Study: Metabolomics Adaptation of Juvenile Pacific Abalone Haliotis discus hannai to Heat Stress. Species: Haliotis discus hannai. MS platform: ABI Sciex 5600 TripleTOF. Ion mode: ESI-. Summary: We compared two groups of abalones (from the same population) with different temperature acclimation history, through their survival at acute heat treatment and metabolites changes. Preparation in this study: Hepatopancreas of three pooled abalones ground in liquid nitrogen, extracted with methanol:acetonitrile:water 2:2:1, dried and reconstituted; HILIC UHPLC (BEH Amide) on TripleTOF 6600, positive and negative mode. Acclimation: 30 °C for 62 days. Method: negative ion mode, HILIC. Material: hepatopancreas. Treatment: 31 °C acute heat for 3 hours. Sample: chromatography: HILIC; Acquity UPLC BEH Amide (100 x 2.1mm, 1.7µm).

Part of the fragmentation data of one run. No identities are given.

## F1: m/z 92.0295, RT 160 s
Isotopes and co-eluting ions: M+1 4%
mz  rel_int (%)
41.016  5
42.003  5
50.004  5
59.021  5
64.009  18
65.014  100
92.026  79

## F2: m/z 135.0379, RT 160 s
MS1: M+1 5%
mz  rel_int (%)
64.006  3
65.014  50
66.010  14
92.025  100
99.925  4
106.028  4
133.014  4

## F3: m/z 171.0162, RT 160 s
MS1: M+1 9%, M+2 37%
mz  rel_int (%)
65.014  7
92.025  100
135.030  58

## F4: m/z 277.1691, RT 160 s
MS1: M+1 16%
mz  rel_int (%)
70.949  8
80.966  5
91.057  40
103.053  10
112.078  5
122.974  8
129.102  100
130.084  20
135.033  22
140.984  8
141.109  5
147.047  14
164.075  10
171.013  5
182.006  8
216.140  5
233.173  5
236.987  5
248.979  5

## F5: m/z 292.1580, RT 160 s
mz  rel_int (%)
57.033  43
61.992  50
63.967  43
66.011  43
72.012  43
79.957  100
87.047  43
91.057  43
92.025  50
94.923  100
96.042  43
96.924  50
103.058  43
110.027  50
111.023  100
112.071  50
113.997  43
119.000  43
122.981  50
124.002  50
124.998  43
126.987  43
129.102  100
130.081  50
135.033  43
137.989  50
141.066  50
150.023  100
152.105  43
154.042  43
155.065  100
155.906  43
162.042  43
164.075  43
172.041  43
182.004  50

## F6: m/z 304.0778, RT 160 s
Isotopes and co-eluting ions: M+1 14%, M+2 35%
mz  rel_int (%)
41.999  67
43.002  33
59.015  33
61.991  33
70.942  29
80.963  67
88.009  29
91.051  29
92.052  67
92.930  67
93.063  29
107.039  29
108.055  29
110.029  67
111.020  100
112.017  67
122.965  33
134.045  100
165.036  33
166.038  33
181.016  29
182.055  29
183.957  29
188.075  29
189.063  29
190.054  29
191.043  29
194.048  33
195.068  29
196.062  29
200.051  29
201.066  33
204.044  33
206.131  29
228.005  33
230.019  33

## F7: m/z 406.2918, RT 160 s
mz  rel_int (%)
61.989  8
79.957  16
95.051  8
99.017  8
112.047  8
119.970  8
122.978  16
123.975  8
124.996  8
134.047  16
135.027  8
137.982  8
144.068  16
156.042  8
180.096  8
195.938  16
210.058  8
211.132  8
215.038  8
216.109  8
224.056  8
225.183  7
227.201  100
229.018  7
229.141  8
236.133  7
237.086  7
262.050  8
270.008  16
291.195  16
309.206  16
326.205  16
334.118  8
352.235  8
368.213  33
370.222  46

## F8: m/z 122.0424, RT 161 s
mz  rel_int (%)
41.999  67
50.004  29
61.988  33
66.035  29
70.009  29
79.960  100
81.961  33
90.011  67
94.027  33

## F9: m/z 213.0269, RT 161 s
mz  rel_int (%)
41.016  11
41.999  9
44.996  9
57.033  9
57.974  9
59.014  11
61.988  9
64.971  11
65.999  11
71.010  21
72.005  11
75.004  11
79.023  11
79.958  21
80.964  9
83.008  9
87.011  21
92.030  11
92.929  11
94.925  21
96.960  32
98.019  9
99.007  21
101.024  9
106.037  9
109.049  9
110.023  9
110.996  9
113.015  21
127.028  9
129.025  11
130.065  9
131.038  9
140.033  100
154.038  11
169.056  21

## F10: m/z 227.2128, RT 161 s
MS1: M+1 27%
mz  rel_int (%)
41.002  67
45.002  33
59.015  100
63.963  29
67.019  29
68.995  33
71.010  33
73.029  33
78.920  29
80.963  33
83.017  29
84.010  29
86.024  100
87.030  33
93.044  29
95.013  29
96.046  29
96.958  67
98.023  29
99.010  67
100.045  29
102.034  29
109.026  29
111.005  33
112.991  67
119.037  29
126.005  33
129.017  67
139.112  29
147.030  29
155.050  33
196.062  29
199.128  29
208.969  29

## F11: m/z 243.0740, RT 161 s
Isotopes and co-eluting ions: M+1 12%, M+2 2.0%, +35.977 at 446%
mz  rel_int (%)
41.999  38
55.019  3
59.015  6
66.035  4
79.955  20
80.966  7
82.029  16
96.960  100
110.024  22
122.024  8
125.015  3
138.969  68
182.999  3
225.001  3

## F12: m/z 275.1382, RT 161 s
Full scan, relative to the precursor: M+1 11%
mz  rel_int (%)
43.002  29
44.999  29
58.030  33
59.017  33
60.014  29
61.990  29
64.971  29
66.032  29
72.011  33
74.025  33
75.005  29
79.952  33
82.027  29
84.048  29
94.029  29
99.026  33
104.034  100
105.018  33
108.046  33
109.064  33
111.013  67
112.038  33
114.057  33
124.007  33
126.049  33
140.071  33
152.075  33
159.116  33
161.094  29
164.068  29
166.067  29
167.117  29
168.016  29
183.098  67
197.069  33
239.136  67

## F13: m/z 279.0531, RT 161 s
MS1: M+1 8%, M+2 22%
mz  rel_int (%)
42.000  44
66.035  8
82.029  14
110.024  100
111.019  66
122.021  6
124.043  6
135.030  6
140.035  14
152.034  22
153.030  10
200.057  52
243.061  14

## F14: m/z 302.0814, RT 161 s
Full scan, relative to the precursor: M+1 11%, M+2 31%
mz  rel_int (%)
42.001  6
42.997  6
50.964  6
59.019  6
61.986  6
79.960  7
82.024  7
94.980  21
100.935  7
109.027  7
110.024  42
111.022  36
118.050  14
122.976  7
123.979  14
127.034  7
134.044  100
138.051  7
140.036  21
140.976  7
152.034  21
153.032  14
176.059  14
181.022  6
182.006  6
183.003  6
185.873  6
188.048  6
199.039  6
200.059  57
200.990  7
204.064  7
214.995  7
242.004  7
243.076  7
266.089  14

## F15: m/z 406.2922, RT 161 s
mz  rel_int (%)
61.986  20
79.955  20
80.916  17
95.056  20
99.045  17
104.035  40
111.056  20
122.973  20
124.971  20
134.049  20
137.990  40
138.974  20
169.092  20
170.082  20
180.104  20
181.001  20
182.012  20
184.006  20
195.950  20
196.105  20
206.052  20
207.058  20
223.085  20
227.199  100
245.116  40
252.120  20
256.090  17
258.041  20
270.001  20
275.133  40
277.024  20
311.166  80
326.118  20
368.090  20
370.066  20
370.242  60

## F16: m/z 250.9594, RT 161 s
mz  rel_int (%)
46.997  29
58.031  29
59.016  67
71.014  29
72.005  29
79.960  29
80.967  29
84.987  29
86.023  29
91.054  29
92.025  29
92.929  67
99.019  29
104.041  29
106.990  29
109.008  29
115.004  29
118.066  33
121.036  29
122.063  29
125.020  67
135.027  100
137.013  29
140.033  33
142.026  29
144.093  29
146.016  29
147.033  33
152.030  29
153.030  29
154.031  33
177.000  33
181.003  33
189.006  33
198.035  33
215.127  33

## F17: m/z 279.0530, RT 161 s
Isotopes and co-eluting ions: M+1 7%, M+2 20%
mz  rel_int (%)
41.999  50
66.035  5
82.029  16
110.024  100
111.019  64
122.029  6
135.032  7
140.032  10
152.034  22
153.028  10
200.055  32
243.063  18

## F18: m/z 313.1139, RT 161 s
mz  rel_int (%)
42.000  4
44.996  4
59.011  4
61.988  4
72.009  4
74.027  4
82.063  4
91.054  8
103.057  4
104.032  66
106.037  4
112.075  6
122.981  4
126.056  4
129.100  73
130.090  8
141.106  4
147.047  28
160.055  4
164.068  19
187.107  4
233.167  6
245.112  4
258.927  4
275.137  4
277.155  100

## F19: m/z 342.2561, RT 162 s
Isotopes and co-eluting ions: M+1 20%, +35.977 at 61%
mz  rel_int (%)
44.997  10
61.989  10
79.957  10
80.968  20
97.028  10
99.021  10
101.058  10
104.037  10
122.974  31
129.103  20
130.084  100
136.011  10
146.067  10
155.050  10
158.058  10
160.061  10
162.030  20
164.079  10
168.039  10
174.045  10
181.135  10
182.135  10
183.153  10
193.057  10
199.181  20
206.010  20
211.149  20
241.178  20
243.168  10
255.159  10
268.055  20
275.128  10
277.164  20
298.089  20
298.251  41
306.174  10

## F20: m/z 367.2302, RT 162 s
mz  rel_int (%)
79.957  12
94.982  12
122.976  100

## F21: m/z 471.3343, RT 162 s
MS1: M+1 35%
mz  rel_int (%)
59.016  8
69.034  3
78.958  3
122.976  7
171.007  12
341.269  3
367.295  5
383.340  36
399.330  72
409.307  3
427.313  100

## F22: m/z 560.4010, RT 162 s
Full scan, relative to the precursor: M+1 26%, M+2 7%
mz  rel_int (%)
335.293  100
399.324  6
427.322  6
471.321  4

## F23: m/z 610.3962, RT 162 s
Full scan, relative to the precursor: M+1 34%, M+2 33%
mz  rel_int (%)
335.295  55
560.367  100

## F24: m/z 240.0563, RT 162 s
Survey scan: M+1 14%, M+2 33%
mz  rel_int (%)
42.000  6
58.029  10
61.989  13
72.006  4
75.012  4
84.051  6
116.051  4
125.015  100
137.015  18
152.008  4
180.999  16
198.033  4
224.027  4

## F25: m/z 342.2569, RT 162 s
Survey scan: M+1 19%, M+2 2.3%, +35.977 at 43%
mz  rel_int (%)
58.029  5
59.018  5
61.985  5
80.962  5
94.925  5
115.083  10
116.072  10
122.978  5
130.089  100
132.068  5
136.008  10
147.018  5
162.019  10
168.114  5
174.053  5
179.115  5
181.135  5
183.153  10
185.171  5
186.061  5
199.183  15
201.010  4
202.110  5
206.010  10
210.156  4
211.143  20
212.157  4
213.945  4
215.079  5
225.162  5
228.162  5
241.167  5
249.103  5
288.083  5
298.247  54
306.093  5

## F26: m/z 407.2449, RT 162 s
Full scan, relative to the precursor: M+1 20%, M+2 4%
mz  rel_int (%)
59.015  20
61.989  20
122.978  20
125.057  20
139.977  20
140.971  20
155.067  20
167.104  20
177.131  20
181.016  20
181.124  20
183.085  20
224.176  20
227.021  17
229.099  20
230.132  17
238.057  17
239.162  17
240.084  17
241.041  17
250.160  17
251.075  17
255.099  20
255.943  17
260.181  17
261.002  17
261.141  17
268.154  17
273.127  17
328.914  17
333.148  20
351.102  20
353.209  20
369.091  20
369.220  100
371.240  60

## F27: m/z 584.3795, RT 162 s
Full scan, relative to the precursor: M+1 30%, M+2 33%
mz  rel_int (%)
309.278  92
534.356  100

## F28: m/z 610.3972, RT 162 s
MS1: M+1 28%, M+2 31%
mz  rel_int (%)
309.275  4
333.273  4
335.295  61
534.359  3
558.353  7
560.371  100

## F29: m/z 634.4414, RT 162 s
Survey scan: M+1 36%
mz  rel_int (%)
335.295  56
357.272  15
359.294  3
560.371  100
562.365  3
582.352  24
584.368  10

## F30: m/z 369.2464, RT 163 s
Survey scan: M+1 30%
mz  rel_int (%)
59.017  5
79.961  7
81.954  5
94.980  10
122.974  18
124.988  100
127.077  5
139.107  5
157.125  7
181.124  5

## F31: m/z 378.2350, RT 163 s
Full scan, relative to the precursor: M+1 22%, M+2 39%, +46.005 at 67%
mz  rel_int (%)
124.988  3
130.089  71
199.183  3
208.133  3
211.149  12
243.182  3
298.244  31
342.235  100

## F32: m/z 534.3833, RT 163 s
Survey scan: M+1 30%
mz  rel_int (%)
309.278  100
342.238  4

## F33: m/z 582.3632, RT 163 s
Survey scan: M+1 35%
mz  rel_int (%)
305.250  10
307.264  100
309.278  7
357.283  4
530.319  11
532.334  95

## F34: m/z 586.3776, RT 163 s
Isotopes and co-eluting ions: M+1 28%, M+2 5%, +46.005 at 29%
mz  rel_int (%)
309.278  86
310.279  4
311.283  9
534.356  100
536.362  13

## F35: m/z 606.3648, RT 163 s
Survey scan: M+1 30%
mz  rel_int (%)
331.265  84
556.339  100

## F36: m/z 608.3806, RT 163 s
mz  rel_int (%)
309.278  22
331.265  70
332.266  4
333.278  19
534.353  33
556.339  100
558.353  34

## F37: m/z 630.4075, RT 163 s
mz  rel_int (%)
309.275  4
331.262  70
355.262  6
534.349  6
556.336  100
558.353  8
580.339  10

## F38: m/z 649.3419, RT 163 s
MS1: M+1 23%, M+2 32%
mz  rel_int (%)
331.268  13
355.259  6
369.180  23
386.201  6
483.211  12
556.333  22
580.325  4
613.325  100

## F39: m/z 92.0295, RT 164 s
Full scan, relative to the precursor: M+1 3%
mz  rel_int (%)
59.014  29
64.013  29
65.018  100

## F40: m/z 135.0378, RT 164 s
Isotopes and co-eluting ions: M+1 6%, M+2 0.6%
mz  rel_int (%)
65.015  56
66.010  23
92.026  100
99.927  16
106.028  5
133.017  5
